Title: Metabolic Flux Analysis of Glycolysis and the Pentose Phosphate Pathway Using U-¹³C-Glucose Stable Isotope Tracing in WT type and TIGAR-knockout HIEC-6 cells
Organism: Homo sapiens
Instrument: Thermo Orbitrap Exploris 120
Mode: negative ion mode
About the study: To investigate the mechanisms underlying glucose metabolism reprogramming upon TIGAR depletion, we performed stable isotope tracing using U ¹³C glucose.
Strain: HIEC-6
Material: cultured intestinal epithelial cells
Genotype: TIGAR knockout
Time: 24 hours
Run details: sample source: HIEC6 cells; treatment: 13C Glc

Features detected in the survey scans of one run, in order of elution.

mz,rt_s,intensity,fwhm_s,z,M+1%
114.9493,189,3.3e5,5,-,-
200.0757,190,2.7e5,2,1,17
298.9977,190,4.8e5,2,-,-
159.9392,190,4.2e5,6,-,-
155.0826,190,3.0e5,2,1,11
201.0255,190,6.8e5,6,1,8
89.0244,191,8.7e5,6,-,-
136.8917,191,7.0e5,2,-,-
290.0180,191,2.4e5,5,1,17
196.0591,191,3.5e5,2,-,-
209.1547,191,3.3e5,15,-,-
224.9609,191,2.9e5,4,-,-
119.0728,191,2.7e5,3,-,-
346.0580,192,1.1e6,3,1,17
291.0159,192,7.4e5,5,-,-
130.0876,192,7.0e5,2,-,-
321.0158,192,3.2e5,3,-,-
249.0053,192,3.0e5,5,-,-
114.9493,192,2.7e5,1,-,-
327.0305,192,2.5e5,2,1,30
324.0203,192,1.1e6,2,1,26
348.0647,192,5.7e5,3,1,28
326.0270,192,4.3e5,2,-,-
249.9199,192,3.8e5,3,-,-
345.0602,192,2.7e5,3,-,-
349.0325,192,2.4e5,2,1,17
285.0392,192,2.3e5,3,1,12
229.9968,192,2.1e5,5,-,-
118.0695,192,6.1e5,3,-,-
246.9307,192,6.0e5,3,-,-
206.9503,192,5.3e5,4,-,-
246.9211,192,5.1e5,4,-,-
117.0661,192,4.5e5,3,-,-
523.0827,192,3.9e5,2,1,23
247.9229,192,3.6e5,3,-,-
119.0350,192,2.2e5,2,-,-
266.9714,192,4.9e5,5,-,-
269.9459,192,4.0e5,4,-,-
159.9392,192,3.8e5,2,-,-
246.9403,192,3.2e5,4,-,-
329.0942,192,2.2e5,6,-,-
229.1346,193,9.8e5,3,-,-
170.8332,193,4.8e5,4,-,-
189.0404,194,3.0e5,1,-,-
217.0030,194,1.3e6,11,1,8
116.0717,194,8.8e5,11,-,-
191.9838,194,6.7e5,7,-,-
170.8332,194,6.3e5,2,1,7
168.8362,194,4.1e5,3,-,-
216.8538,195,1.1e6,1,-,-
136.8917,195,9.1e5,9,-,-
159.9392,195,6.4e5,7,1,6
114.9493,195,4.8e5,11,-,-
217.8539,195,2.7e5,1,-,-
229.1346,195,1.1e6,3,1,19
189.0405,195,9.5e5,2,1,9
129.0194,195,2.3e5,2,-,-
335.9566,195,2.1e5,4,-,-
208.0560,195,2.4e5,2,-,-
206.0492,195,2.0e5,2,-,-
307.1122,196,1.9e6,6,1,21
273.1245,196,2.9e5,6,1,20
589.0933,196,9.8e5,2,1,27
239.0595,196,4.3e5,2,-,-
313.9335,196,2.4e5,4,-,-
588.0956,196,2.3e5,2,-,-
312.9316,196,2.3e5,4,-,-
238.9128,196,3.9e5,5,-,-
249.9813,197,1.1e6,2,1,8
296.0074,197,8.1e5,4,-,-
621.1138,197,6.8e5,2,1,30
195.9058,197,5.8e5,6,-,-
620.1160,197,4.0e5,2,-,-
114.9341,197,3.8e5,10,-,-
218.9916,197,3.2e5,2,-,-
418.0573,197,3.0e5,3,-,-
802.1892,197,2.9e5,2,1,62
297.0053,197,2.7e5,4,-,-
476.0163,197,2.7e5,3,-,-
316.8900,197,2.2e5,4,-,-
358.0238,197,2.1e5,4,-,-
265.0442,197,2.1e6,2,1,11
399.0963,197,1.8e6,2,1,22
187.0919,197,1.7e6,2,-,-
417.0602,197,1.3e6,3,1,14
119.0503,197,1.1e6,3,1,8
238.0252,197,9.8e5,3,1,10
117.9287,197,9.0e5,21,1,8
100.9336,197,8.6e5,2,-,-
478.0792,197,8.3e5,3,1,20
598.1341,197,6.3e5,2,-,-
356.0285,197,5.7e5,4,-,-
203.0866,197,5.4e5,4,-,-
115.9207,197,4.1e5,2,-,-
118.9269,197,3.0e5,7,-,-
236.0020,197,2.9e5,2,-,-
136.0768,197,2.7e5,3,-,-
801.1902,197,2.6e5,2,-,-
657.0906,197,2.5e5,2,1,61
655.0516,197,2.5e5,3,1,58
72.0091,197,2.0e5,3,-,-
357.0263,197,8.6e5,5,1,17
405.1043,197,8.4e5,3,1,24
202.0788,197,7.9e5,4,1,18
265.0499,197,7.6e5,2,1,9
146.0459,197,7.1e5,3,1,8
453.0369,197,3.3e5,3,-,-
298.0030,197,3.3e5,4,-,-
164.0434,197,3.1e5,3,-,-
315.9305,197,3.0e5,4,-,-
201.0710,197,2.8e5,4,-,-
586.1783,197,2.5e5,2,1,30
315.0160,197,2.4e5,4,-,-
236.9528,197,2.1e5,21,-,-
262.0697,197,1.0e6,5,-,-
202.0485,197,8.0e5,5,1,11
93.0346,197,7.5e5,3,-,-
421.0783,197,5.6e5,3,1,23
102.0197,197,4.7e5,3,-,-
500.0608,197,2.7e5,4,1,32
368.1658,197,2.1e5,3,-,-
306.9934,198,3.7e5,4,-,-
74.0247,198,2.9e5,3,-,-
313.0136,198,3.9e5,4,1,12
291.0657,198,2.9e5,3,-,-
213.0883,198,2.2e5,4,-,-
379.0082,198,3.6e5,6,-,-
285.0455,198,3.1e5,3,-,-
179.0665,198,2.9e5,3,-,-
378.0105,198,2.8e5,6,1,11
284.0519,198,2.3e5,7,-,-
371.1366,199,1.3e6,2,1,11
383.1769,199,1.2e6,2,-,-
89.0244,199,7.3e5,2,-,-
376.1603,199,6.5e5,2,-,-
225.0656,199,5.2e5,3,-,-
370.1402,199,3.7e5,2,1,17
207.0682,199,2.0e5,3,-,-
223.0686,199,1.6e6,3,-,-
217.0484,199,1.5e6,3,1,7
280.9970,199,3.6e5,3,-,-
287.0172,199,3.5e5,3,1,15
382.1805,199,3.1e5,2,-,-
186.0885,199,2.7e5,3,-,-
121.0295,200,2.2e5,8,-,-
170.8332,200,4.9e5,2,-,-
190.9860,200,2.9e5,25,-,-
217.0030,200,1.2e6,3,-,-
191.9838,200,6.8e5,4,-,-
141.0169,201,1.7e6,7,-,-
116.9725,201,2.8e5,4,-,-
218.9583,201,2.7e5,25,-,-
201.0255,201,6.7e5,11,-,-
185.0762,202,3.2e5,1,-,-
92.0345,202,2.1e6,5,-,-
89.0244,202,1.0e6,1,-,-
375.1410,202,2.5e5,2,-,-
78.9189,202,2.5e5,3,-,-
80.9168,202,2.3e5,6,-,-
379.1456,203,1.4e6,1,-,-
285.0015,203,1.1e6,3,1,13
278.9814,203,9.1e5,3,-,-
367.1053,203,8.9e5,1,1,13
372.1290,203,5.8e5,3,-,-
179.0561,203,4.3e5,3,-,-
378.1492,203,3.6e5,3,-,-
101.0244,203,3.2e5,2,-,-
366.1089,203,2.9e5,2,-,-
177.9593,203,2.3e5,1,-,-
89.0244,203,1.4e6,3,1,4
118.0412,203,7.4e5,2,-,-
191.9838,203,5.7e5,1,-,-
185.0762,203,5.5e5,3,-,-
113.0244,203,4.8e5,2,-,-
123.0484,203,3.5e5,2,-,-
85.0295,203,2.8e5,2,-,-
308.9376,203,2.7e5,1,-,-
168.8362,203,1.9e6,1,-,-
74.0239,203,9.6e5,2,-,-
144.8664,203,8.2e5,1,-,-
174.8291,203,6.7e5,1,-,-
71.0139,203,6.1e5,2,-,-
105.0378,203,4.2e5,2,-,-
187.8848,203,3.7e5,1,-,-
89.0429,203,3.6e5,2,-,-
211.9292,203,3.5e5,5,-,-
174.8271,203,2.6e5,1,-,-
189.8817,203,2.5e5,1,-,-
128.8714,203,2.2e5,1,-,-
155.8656,204,6.1e5,1,-,-
119.0350,204,3.2e5,2,-,-
94.9251,204,1.5e6,1,-,-
170.8294,204,1.3e6,1,1,12
197.8079,204,1.2e6,5,-,-
138.8901,204,6.7e5,2,-,-
153.8686,204,6.6e5,1,-,-
240.0513,204,4.1e5,1,-,-
162.8383,204,3.4e5,1,-,-
288.1201,204,2.2e5,2,-,-
99.9257,204,1.8e6,1,-,-
